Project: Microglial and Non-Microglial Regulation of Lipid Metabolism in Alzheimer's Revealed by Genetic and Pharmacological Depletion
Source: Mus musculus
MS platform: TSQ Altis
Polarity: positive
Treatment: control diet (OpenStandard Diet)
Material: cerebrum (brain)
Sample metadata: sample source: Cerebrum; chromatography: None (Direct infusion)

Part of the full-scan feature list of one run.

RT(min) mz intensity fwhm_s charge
0.37 296.2 1.3e5 6 -
0.37 558.4 1.0e5 4 -
0.37 466.3 7.0e4 6 -
0.37 557.7 4.8e4 3 -
0.37 339.9 2.9e4 10 -
0.37 368.2 2.4e4 9 -
0.39 277.2 1.3e5 3 -
0.39 492.3 1.1e5 5 -
0.39 559.3 1.1e5 3 -
0.39 560.3 9.6e4 3 -
0.39 480.3 9.4e4 6 -
0.39 385.1 7.4e4 5 -
0.39 493.3 7.2e4 4 -
0.39 566.3 4.9e4 6 -
0.39 248.1 4.5e4 7 -
0.39 489.5 2.3e4 7 -
0.39 549.9 1.4e4 6 -
0.40 289.1 1.2e5 5 -
0.40 478.3 9.6e4 3 -
0.40 588.4 6.7e4 3 -
0.41 293.2 1.3e5 3 -
0.41 459.3 1.2e5 4 1
0.41 570.3 6.1e4 6 -
0.41 513.2 3.3e4 9 -
0.41 449.1 3.3e4 6 -
0.41 543.6 2.0e4 5 -
0.43 461.2 9.9e4 4 -
0.43 563.3 8.3e4 4 -
0.43 462.3 7.6e4 3 -
0.43 564.4 6.7e4 5 -
0.43 500.3 4.8e4 6 -
0.43 562.3 4.3e4 6 -
0.43 534.4 3.8e4 8 -
0.43 410.8 2.4e4 7 -
0.44 309.2 2.3e5 3 -
0.44 469.2 1.3e5 4 -
0.44 310.2 1.0e5 3 -
0.44 418.3 5.7e4 6 -
0.44 535.6 4.2e4 5 -
0.45 375.1 9.8e4 4 -
0.47 387.1 7.7e4 3 -
0.47 453.2 7.5e4 3 -
0.47 471.2 6.6e4 3 -
0.47 585.3 6.5e4 3 -
0.47 292.2 5.4e4 4 -
0.47 452.3 5.2e4 3 -
0.47 584.3 5.2e4 6 -
0.48 301.1 3.6e5 3 -
0.48 410.2 4.5e4 3 -
